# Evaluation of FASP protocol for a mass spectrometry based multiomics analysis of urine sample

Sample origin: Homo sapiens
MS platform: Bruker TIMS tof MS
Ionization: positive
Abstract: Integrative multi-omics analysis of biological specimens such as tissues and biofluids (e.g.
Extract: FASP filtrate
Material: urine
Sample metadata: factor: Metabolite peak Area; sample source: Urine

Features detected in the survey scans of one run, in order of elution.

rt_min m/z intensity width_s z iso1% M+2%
7.73 184.094 8.3e3 6 1 16 -
7.73 109.063 3.7e3 9 - - -
7.73 53.038 3.4e3 13 - - -
7.73 164.035 2.6e3 7 - - -
7.74 44.049 1.7e3 9 - - -
7.75 211.141 3.6e3 7 1 20 21
7.75 51.022 2.7e3 12 - - -
7.75 77.038 2.3e3 8 - - -
7.76 209.078 5.8e3 7 - - -
7.76 395.128 4.4e3 9 1 31 -
7.76 129.064 4.4e3 7 - - -
7.76 441.133 3.5e3 7 - - -
7.76 125.094 3.1e3 5 - - -
7.76 245.125 2.9e3 7 - - -
7.76 143.105 2.9e3 7 - - -
7.76 61.009 2.0e3 5 - - -
7.77 397.105 6.1e3 7 - - -
7.77 385.108 5.7e3 7 1 19 -
7.77 370.217 3.5e3 5 - - -
7.77 284.129 2.1e3 3 - - -
7.77 550.258 2.0e3 6 1 37 -
7.77 197.078 1.8e3 16 - - -
7.78 431.091 5.2e3 8 1 35 8
7.78 268.115 4.9e3 7 - - -
7.78 392.150 3.4e3 7 - - -
7.78 181.083 3.3e3 7 - - -
7.78 456.182 3.1e3 6 1 27 -
7.78 199.094 3.0e3 7 - - -
7.78 163.073 2.1e3 8 - - -
7.79 253.140 4.9e3 9 1 18 -
7.79 151.073 4.5e3 9 - - -
7.79 359.127 4.1e3 8 1 22 -
7.79 193.083 4.1e3 7 - - -
7.79 469.162 2.1e3 11 1 30 -
7.79 290.174 1.9e3 5 - - -
7.80 279.128 7.8e3 8 1 17 -
7.80 352.098 6.0e3 8 1 23 -
7.80 315.155 4.4e3 6 1 26 -
7.80 297.144 4.3e3 6 - - -
7.80 354.223 3.4e3 6 - - -
7.80 333.165 2.6e3 6 1 22 -
7.80 235.130 2.4e3 10 - - -
7.80 509.195 2.0e3 7 - - -
7.80 198.050 1.8e3 8 - - -
7.81 369.124 8.6e3 8 1 25 -
7.81 269.146 7.9e3 7 1 19 -
7.81 147.075 5.1e3 7 1 13 -
7.81 194.079 4.3e3 7 - - -
7.81 316.124 3.3e3 7 - - -
7.81 111.079 3.0e3 4 - - -
7.81 50.014 2.6e3 11 - - -
7.81 225.146 2.3e3 7 - - -
7.81 218.079 2.1e3 8 - - -
7.81 334.200 2.0e3 6 - - -
7.81 105.032 2.0e3 9 - - -
7.81 123.078 1.9e3 7 - - -
7.81 239.137 1.8e3 9 - - -
7.81 204.066 1.7e3 8 - - -
7.82 266.099 5.1e3 8 - - -
7.82 58.064 4.5e3 4 - - -
7.82 315.118 2.9e3 7 - - -
7.82 340.153 2.5e3 6 1 29 -
7.82 265.115 2.4e3 7 - - -
7.82 264.122 1.8e3 7 - - -
7.82 137.058 5.2e3 7 - - -
7.82 305.107 4.9e3 6 1 11 -
7.82 342.259 3.7e3 5 1 26 -
7.82 391.155 1.9e3 13 - - -
7.82 468.199 1.9e3 6 - - -
7.83 343.218 5.7e3 5 1 22 -
7.83 394.191 2.7e3 9 1 32 -
7.83 300.086 2.4e3 8 - - -
7.84 55.053 7.4e3 9 - - -
7.84 116.069 4.5e3 9 - - -
7.84 301.172 3.0e3 10 - - -
7.84 76.038 2.2e3 9 - - -
7.84 271.151 1.9e3 27 - - -
7.84 196.094 1.8e3 7 - - -
7.85 350.155 7.1e3 5 1 20 44
7.85 376.181 3.9e3 9 1 24 -
7.85 358.218 3.1e3 6 1 24 -
7.85 251.125 3.0e3 7 - - -
7.85 299.124 2.1e3 7 - - -
7.86 185.115 2.0e3 7 - - -
7.86 291.083 1.7e3 8 - - -
7.87 449.226 6.3e3 5 1 29 -
7.87 297.086 4.2e3 7 1 19 -
7.87 494.196 4.1e3 6 - - -
7.87 626.200 3.8e3 6 1 39 -
7.87 248.089 2.2e3 6 - - -
7.87 239.086 2.1e3 6 - - -
7.87 183.099 1.9e3 17 - - -
7.88 83.085 7.7e3 7 - - -
7.88 318.223 3.9e3 9 1 25 -
7.88 329.155 3.2e3 6 1 29 -
7.88 311.145 3.0e3 7 - - -
7.88 311.192 2.9e3 6 1 21 -
7.88 473.193 2.7e3 7 1 39 -
7.88 427.152 2.6e3 9 - - -
7.89 208.092 4.2e3 7 1 16 -
7.89 293.135 2.4e3 7 - - -
7.89 193.119 2.1e3 8 - - -
7.90 306.166 4.0e3 6 1 26 -
7.90 387.158 2.8e3 10 - - -
7.90 399.121 2.8e3 15 - - -
7.90 259.141 2.3e3 6 - - -
7.91 202.141 2.5e3 6 - - -
7.92 537.153 5.2e3 7 - - -
7.92 385.142 3.1e3 16 1 33 -
7.92 393.111 2.4e3 7 - - -
7.92 257.077 2.2e3 7 - - -
7.92 491.221 2.0e3 7 1 34 -
7.92 250.177 1.7e3 5 - - -
7.93 471.214 5.1e3 7 1 28 -
7.93 509.232 4.3e3 7 1 27 -
7.93 304.156 2.6e3 7 - - -
7.93 201.109 1.9e3 14 - - -
7.93 241.103 1.9e3 7 - - -
7.94 501.167 4.9e3 7 1 27 13
7.94 286.148 4.0e3 6 - - -
7.94 174.183 2.0e3 5 - - -
7.95 237.109 4.1e3 7 1 16 -
7.95 452.241 3.8e3 5 1 30 -
7.95 270.149 3.6e3 7 - - -
7.95 100.074 3.5e3 6 - - -
7.95 264.158 2.2e3 6 - - -
7.95 313.175 2.0e3 7 - - -
7.95 388.156 1.8e3 8 - - -
7.96 237.182 4.5e3 7 1 25 -
7.96 315.191 3.4e3 6 - - -
7.96 123.079 3.2e3 7 - - -
7.96 483.141 2.8e3 7 - - -
7.96 219.172 2.0e3 7 - - -
7.96 432.305 1.7e3 5 - - -
7.97 267.119 7.1e3 8 1 24 -
7.97 502.279 4.1e3 9 1 26 -
7.97 399.161 3.2e3 6 - - -
7.97 252.120 2.4e3 9 - - -
7.97 463.151 2.0e3 11 - - -
7.97 301.114 1.7e3 6 - - -
7.98 286.675 7.5e3 4 - - -
7.98 223.093 6.4e3 7 1 18 -
7.98 85.027 4.4e3 5 - - -
7.98 265.140 3.7e3 9 - - -
7.98 559.135 3.1e3 7 - - -
7.98 121.027 3.0e3 8 - - -
7.98 309.222 2.6e3 9 1 30 -
7.98 247.130 2.0e3 12 - - -
7.98 376.262 1.7e3 4 - - -
7.99 479.185 9.3e3 7 1 32 10
7.99 303.155 8.7e3 7 - - -
7.99 273.163 4.5e3 8 1 18 -
7.99 569.172 3.7e3 6 1 32 15
7.99 291.127 3.5e3 7 1 29 -
7.99 453.180 2.0e3 10 1 33 -
7.99 416.295 1.7e3 5 - - -
8.00 219.099 5.3e3 8 1 14 -
8.00 60.080 5.2e3 7 - - -
8.00 473.225 4.1e3 6 1 29 -
8.00 316.207 8.7e3 6 1 21 -
8.00 485.253 2.1e3 9 - - -
8.01 345.201 3.1e3 6 1 26 -
8.02 170.058 1.8e3 10 - - -
8.04 287.143 5.9e3 11 1 19 -
8.04 379.097 2.6e3 7 1 27 -
8.04 145.029 1.9e3 6 - - -
8.05 293.098 2.6e3 8 - - -
8.05 245.089 2.5e3 7 - - -
8.05 411.193 2.1e3 6 - - -
8.06 449.102 6.3e3 8 1 28 -
8.06 208.094 2.4e3 7 - - -
8.06 153.089 2.4e3 7 - - -
8.06 177.161 2.0e3 7 - - -
8.07 273.072 4.4e3 8 1 19 -
8.07 350.155 4.1e3 6 - - -
8.07 347.180 3.4e3 7 1 23 -
8.07 407.162 2.6e3 7 1 34 -
8.07 262.104 2.5e3 6 - - -
8.07 257.146 2.4e3 6 - - -
8.07 300.084 1.8e3 10 - - -
8.08 385.180 4.7e3 7 - - -
8.08 191.140 4.0e3 7 - - -
8.08 209.151 3.8e3 7 1 19 -
8.08 412.185 3.2e3 6 1 25 -
8.08 314.137 1.7e3 6 - - -
8.09 306.166 2.6e3 5 - - -
8.09 278.102 2.2e3 11 - - -
8.09 311.129 1.9e3 3 - - -
8.09 231.098 1.7e3 18 - - -
8.10 372.233 5.7e3 7 1 33 -
8.10 229.013 3.8e3 9 - - -
8.10 260.090 1.9e3 10 - - -
8.11 289.033 9.6e3 8 1 16 9
8.11 234.203 3.4e3 5 1 16 -
8.11 311.015 2.9e3 7 - - -
8.11 351.101 2.9e3 7 1 31 -
8.11 305.106 2.3e3 5 - - -
8.11 306.060 2.2e3 9 - - -
8.11 44.049 2.0e3 4 - - -
8.11 238.104 1.9e3 7 - - -
